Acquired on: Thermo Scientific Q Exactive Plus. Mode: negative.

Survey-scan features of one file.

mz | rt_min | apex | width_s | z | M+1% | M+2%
241.8993 | 10.49 | 1.2e5 | 7 | - | - | -
621.2835 | 10.49 | 1.2e5 | 4 | 1 | 34 | -
973.5387 | 10.49 | 1.1e5 | 3 | 1 | 51 | -
426.1960 | 10.50 | 3.6e5 | 4 | 1 | 26 | -
458.2765 | 10.50 | 1.7e5 | 8 | 1 | 23 | -
802.4101 | 10.50 | 1.6e5 | 3 | 1 | 48 | -
738.5130 | 10.50 | 1.3e5 | 3 | 1 | 38 | -
487.2375 | 10.51 | 5.6e5 | 3 | - | - | -
377.1973 | 10.51 | 3.1e5 | 3 | 1 | 21 | -
589.2688 | 10.51 | 2.4e5 | 3 | 2 | 51 | -
492.2974 | 10.51 | 1.4e5 | 4 | 1 | 23 | -
125.9520 | 10.51 | 9.7e4 | 3 | - | - | -
498.2902 | 10.51 | 3.9e5 | 4 | 1 | 28 | -
713.3578 | 10.51 | 2.5e5 | 4 | 1 | 35 | 11
593.2508 | 10.51 | 1.1e5 | 8 | - | - | -
412.2103 | 10.53 | 1.3e5 | 3 | 2 | 37 | -
329.2337 | 10.53 | 1.3e5 | 4 | 1 | 17 | -
146.9660 | 10.54 | 4.9e5 | 4 | - | - | -
392.2116 | 10.54 | 3.7e5 | 4 | 1 | 20 | -
528.2640 | 10.54 | 2.1e5 | 5 | 1 | 31 | -
795.4772 | 10.54 | 1.2e5 | 3 | 1 | 42 | -
1135.6014 | 10.55 | 2.3e5 | 2 | 1 | 63 | 26
694.3414 | 10.55 | 2.1e5 | 3 | 1 | 44 | -
493.2554 | 10.56 | 4.9e5 | 3 | 2 | 53 | -
364.1731 | 10.57 | 5.4e5 | 4 | 2 | 44 | -
693.3527 | 10.57 | 1.5e5 | 4 | - | - | -
465.2262 | 10.59 | 4.2e5 | 4 | 1 | 23 | 5
401.2548 | 10.59 | 9.4e4 | 5 | 1 | 24 | -
273.0772 | 10.59 | 1.8e5 | 4 | 1 | 16 | -
146.9661 | 10.60 | 6.8e5 | 3 | - | - | -
731.3864 | 10.60 | 1.6e5 | 3 | 1 | 42 | 12
451.2704 | 10.60 | 1.5e5 | 3 | 1 | 27 | -
488.2410 | 10.60 | 1.4e5 | 4 | 1 | 13 | -
809.4573 | 10.60 | 9.7e4 | 3 | 1 | 47 | 14
415.1800 | 10.62 | 2.7e5 | 3 | 1 | 23 | -
509.2395 | 10.62 | 1.7e5 | 3 | 1 | 28 | -
485.2222 | 10.62 | 9.1e4 | 4 | 1 | 25 | -
411.2392 | 10.63 | 5.6e5 | 3 | 1 | 23 | 3
1179.6259 | 10.63 | 1.9e5 | 3 | 1 | 54 | 25
428.2293 | 10.63 | 1.3e5 | 3 | 1 | 25 | -
441.2035 | 10.64 | 1.6e5 | 3 | - | - | -
531.3002 | 10.64 | 1.2e5 | 4 | 1 | 30 | -
395.1978 | 10.64 | 9.3e4 | 3 | - | - | -
146.9661 | 10.66 | 1.1e6 | 3 | - | - | -
510.2842 | 10.66 | 4.6e5 | 3 | 1 | 26 | 4
1165.5884 | 10.66 | 1.6e5 | 3 | 1 | 63 | 21
580.2513 | 10.66 | 9.5e4 | 3 | 2 | 52 | -
379.2130 | 10.66 | 2.1e5 | 3 | 1 | 22 | -
555.0935 | 10.66 | 2.0e5 | 3 | 1 | 32 | -
1133.5615 | 10.66 | 1.6e5 | 5 | 1 | 64 | -
528.3005 | 10.66 | 1.4e5 | 3 | 1 | 31 | -
129.9759 | 10.66 | 1.3e5 | 36 | - | - | -
332.0415 | 10.68 | 4.7e5 | 5 | 1 | 17 | -
1091.5719 | 10.68 | 1.3e5 | 5 | 1 | 53 | 21
492.2973 | 10.68 | 1.2e5 | 6 | 1 | 39 | -
539.0989 | 10.68 | 1.0e6 | 3 | 1 | 30 | 7
337.0333 | 10.68 | 7.3e5 | 4 | 1 | 16 | -
465.2262 | 10.68 | 5.6e5 | 3 | 1 | 29 | 4
354.0623 | 10.68 | 4.5e5 | 4 | 1 | 19 | -
280.6224 | 10.68 | 2.5e5 | 21 | 2 | 34 | -
414.9761 | 10.68 | 1.5e5 | 5 | 1 | 27 | -
84.0090 | 10.68 | 1.3e5 | 6 | - | - | -
643.3704 | 10.68 | 1.1e5 | 7 | 1 | 38 | -
629.3545 | 10.70 | 1.4e5 | 4 | 1 | 37 | -
971.5241 | 10.70 | 2.7e5 | 3 | 1 | 57 | 26
437.0186 | 10.70 | 1.2e5 | 4 | 1 | 22 | -
293.6305 | 10.70 | 1.1e5 | 14 | 2 | 44 | -
387.2027 | 10.70 | 1.0e5 | 4 | 1 | 21 | -
715.3904 | 10.70 | 1.0e5 | 3 | 1 | 42 | -
315.1357 | 10.70 | 9.8e4 | 4 | - | - | -
1169.5238 | 10.70 | 9.6e4 | 3 | 1 | 53 | -
215.1290 | 10.71 | 2.6e5 | 4 | 1 | 13 | -
745.3657 | 10.71 | 2.4e5 | 4 | 1 | 38 | 12
699.3422 | 10.72 | 2.1e5 | 3 | 1 | 36 | 10
505.2659 | 10.72 | 1.5e5 | 4 | 1 | 25 | -
423.0031 | 10.73 | 5.9e5 | 5 | 1 | 19 | 4
371.1172 | 10.73 | 5.0e5 | 4 | 1 | 19 | 4
1119.5822 | 10.73 | 2.9e5 | 3 | 1 | 58 | 24
695.4015 | 10.73 | 1.8e5 | 4 | 1 | 48 | -
432.2427 | 10.73 | 1.5e5 | 3 | 1 | 23 | -
357.0866 | 10.73 | 1.3e5 | 3 | 1 | 21 | -
293.0704 | 10.73 | 9.7e4 | 3 | - | - | -
146.9661 | 10.74 | 7.1e5 | 3 | - | - | -
441.2033 | 10.74 | 1.8e5 | 4 | 1 | 26 | -
313.1197 | 10.74 | 1.3e5 | 4 | 1 | 17 | -
395.1973 | 10.74 | 1.2e5 | 4 | 1 | 24 | -
434.2586 | 10.74 | 9.9e4 | 3 | 1 | 24 | -
427.1797 | 10.75 | 6.9e5 | 4 | 1 | 23 | 3
469.2268 | 10.75 | 2.6e5 | 4 | 1 | 27 | -
327.2180 | 10.77 | 4.4e5 | 4 | 1 | 19 | 2
731.3861 | 10.77 | 1.1e5 | 3 | 1 | 48 | 15
607.3141 | 10.77 | 9.8e4 | 4 | 1 | 39 | -
462.2865 | 10.77 | 9.5e4 | 4 | 1 | 30 | -
613.2866 | 10.78 | 9.2e5 | 3 | 1 | 32 | 8
469.2809 | 10.79 | 7.3e5 | 3 | 1 | 28 | 5
423.2754 | 10.79 | 2.3e5 | 3 | 1 | 26 | -
378.1020 | 10.79 | 1.2e5 | 4 | 1 | 20 | -
146.9661 | 10.80 | 6.5e5 | 3 | - | - | -
525.2710 | 10.80 | 3.8e5 | 3 | 1 | 29 | -
479.2652 | 10.80 | 1.2e5 | 3 | 1 | 30 | -
567.3182 | 10.81 | 9.4e4 | 3 | 1 | 30 | -
367.1588 | 10.82 | 1.1e5 | 4 | 1 | 21 | -
1119.5828 | 10.84 | 2.0e5 | 3 | 1 | 58 | 26
301.0722 | 10.84 | 1.3e5 | 4 | 1 | 19 | -
496.2746 | 10.84 | 1.3e5 | 3 | 1 | 38 | -
437.0188 | 10.84 | 8.9e4 | 4 | 1 | 20 | -
309.1349 | 10.85 | 1.1e5 | 4 | 1 | 22 | -
285.0408 | 10.86 | 1.2e6 | 4 | 1 | 16 | 2
493.2246 | 10.86 | 9.3e4 | 4 | 1 | 26 | -
443.2289 | 10.87 | 4.2e5 | 4 | 1 | 24 | 4
499.3281 | 10.87 | 9.8e4 | 3 | 1 | 31 | -
146.9661 | 10.88 | 6.6e5 | 5 | - | - | -
329.0670 | 10.89 | 2.0e5 | 4 | 1 | 20 | -
414.2323 | 10.90 | 1.1e5 | 3 | 1 | 23 | -
971.5245 | 10.90 | 1.0e5 | 7 | - | - | -
146.9661 | 10.91 | 6.2e5 | 6 | - | - | -
467.2419 | 10.93 | 6.2e5 | 7 | 1 | 22 | 4
415.2165 | 10.93 | 1.9e5 | 4 | 1 | 23 | 5
418.2274 | 10.93 | 1.3e5 | 3 | 1 | 23 | -
1147.5422 | 10.93 | 2.2e5 | 4 | 1 | 64 | 26
299.0565 | 10.94 | 1.2e6 | 4 | 1 | 17 | 2
453.2863 | 10.94 | 2.5e5 | 3 | 1 | 29 | -
432.2430 | 10.94 | 1.5e5 | 6 | 1 | 26 | -
657.3499 | 10.94 | 1.5e5 | 3 | 1 | 32 | -
511.2855 | 10.95 | 3.8e5 | 3 | 1 | 29 | 8
809.4573 | 10.95 | 3.3e5 | 3 | 1 | 46 | 13
446.2764 | 10.95 | 1.2e5 | 3 | 1 | 30 | -
423.2758 | 10.95 | 1.1e5 | 3 | 1 | 26 | -
646.2847 | 10.95 | 1.0e5 | 3 | 2 | 72 | -
345.2286 | 10.96 | 8.3e5 | 3 | 1 | 20 | 3
390.2138 | 10.96 | 2.6e5 | 3 | 1 | 20 | -
395.2055 | 10.96 | 1.8e5 | 4 | 1 | 21 | -
583.3130 | 10.97 | 2.3e5 | 2 | 1 | 31 | 8
535.3397 | 10.97 | 1.3e5 | 3 | 1 | 30 | -
491.2580 | 10.97 | 1.0e5 | 3 | 2 | 67 | -
401.0882 | 10.98 | 1.3e5 | 3 | 1 | 21 | -
707.3417 | 10.98 | 1.1e5 | 3 | 1 | 42 | -
409.2235 | 10.99 | 1.1e6 | 3 | 1 | 24 | 4
426.2137 | 10.99 | 5.4e5 | 3 | 1 | 24 | -
448.2345 | 10.99 | 2.4e5 | 3 | 1 | 29 | -
649.3963 | 11.01 | 1.4e5 | 4 | 1 | 48 | 12
599.2872 | 11.01 | 1.0e5 | 4 | 1 | 36 | -
971.5247 | 11.02 | 5.1e5 | 3 | 1 | 52 | 19
469.2271 | 11.02 | 4.1e5 | 4 | 1 | 25 | 3
101.9809 | 11.02 | 2.2e5 | 35 | - | - | -
674.3223 | 11.02 | 1.8e5 | 3 | 1 | 40 | -
426.1965 | 11.04 | 3.3e5 | 4 | 1 | 22 | -
1131.5468 | 11.04 | 9.2e4 | 3 | 1 | 54 | -
423.2756 | 11.05 | 7.7e5 | 3 | 1 | 26 | 5
403.2706 | 11.05 | 1.7e5 | 12 | 1 | 24 | -
483.3331 | 11.05 | 9.4e4 | 3 | 1 | 29 | -
640.3707 | 11.07 | 5.2e5 | 3 | 1 | 38 | 8
283.1191 | 11.07 | 2.5e5 | 4 | 1 | 14 | -
1119.5824 | 11.07 | 2.2e5 | 4 | 1 | 54 | 22
469.2808 | 11.08 | 7.6e5 | 3 | - | - | -
638.3549 | 11.08 | 8.9e4 | 4 | - | - | -
467.2419 | 11.09 | 4.2e5 | 4 | 1 | 22 | -
606.3288 | 11.09 | 3.4e5 | 4 | 1 | 36 | -
510.2840 | 11.09 | 3.2e5 | 3 | - | - | -
587.2882 | 11.09 | 2.9e5 | 6 | 1 | 34 | 7
302.6610 | 11.09 | 1.6e5 | 4 | 2 | 28 | -
464.1830 | 11.10 | 9.0e5 | 3 | 1 | 26 | 3
242.1765 | 11.10 | 5.9e5 | 4 | 1 | 12 | -
643.3700 | 11.10 | 2.2e5 | 3 | 1 | 28 | -
308.1379 | 11.10 | 1.6e5 | 23 | 2 | 32 | -
693.3527 | 11.10 | 1.4e5 | 4 | 1 | 29 | -
421.2600 | 11.10 | 1.3e5 | 4 | 1 | 29 | -
443.2573 | 11.12 | 4.6e5 | 3 | 1 | 30 | 33
492.2586 | 11.12 | 4.6e5 | 3 | 1 | 25 | -
837.5989 | 11.12 | 4.3e5 | 3 | 1 | 47 | 19
579.3292 | 11.12 | 2.6e5 | 3 | 1 | 31 | -
514.2789 | 11.12 | 1.7e5 | 4 | 1 | 27 | -
809.4572 | 11.12 | 1.6e5 | 3 | 1 | 46 | -
191.0352 | 11.12 | 1.6e5 | 5 | - | - | -
531.3003 | 11.12 | 1.5e5 | 4 | 1 | 29 | -
507.2054 | 11.12 | 1.4e5 | 3 | 1 | 36 | -
497.3123 | 11.12 | 1.3e5 | 4 | 1 | 40 | -
585.2723 | 11.12 | 1.3e5 | 4 | 1 | 32 | -
413.2007 | 11.12 | 1.3e5 | 4 | 1 | 16 | 16
84.0091 | 11.12 | 1.2e5 | 5 | - | - | -
90.6212 | 11.12 | 1.1e5 | 3 | - | - | -
414.2324 | 11.12 | 1.0e5 | 5 | - | - | -
467.2652 | 11.12 | 9.3e4 | 3 | 1 | 22 | -
553.2106 | 11.12 | 9.1e4 | 4 | 1 | 37 | 35
543.2559 | 11.12 | 8.9e4 | 5 | 1 | 41 | -
146.9661 | 11.12 | 8.0e5 | 16 | - | - | -
464.3020 | 11.12 | 3.5e5 | 4 | 1 | 37 | -
877.4954 | 11.12 | 1.5e5 | 3 | 1 | 44 | -
1103.5500 | 11.12 | 1.4e5 | 3 | 1 | 41 | -
415.2164 | 11.12 | 1.2e5 | 3 | 1 | 20 | -
445.1143 | 11.14 | 7.6e5 | 4 | 1 | 23 | 4
772.4354 | 11.14 | 1.3e5 | 4 | 1 | 42 | -
273.1346 | 11.14 | 9.3e4 | 3 | - | - | -
565.2841 | 11.14 | 9.0e4 | 4 | - | - | -
313.1197 | 11.15 | 1.2e5 | 4 | 1 | 15 | -
660.2875 | 11.15 | 9.3e4 | 2 | - | - | -
1119.5818 | 11.16 | 1.7e5 | 3 | 1 | 63 | -
509.2757 | 11.17 | 1.1e6 | 3 | 1 | 28 | -
331.2492 | 11.17 | 6.4e5 | 3 | 1 | 19 | -
731.3860 | 11.17 | 3.1e5 | 3 | 1 | 41 | -
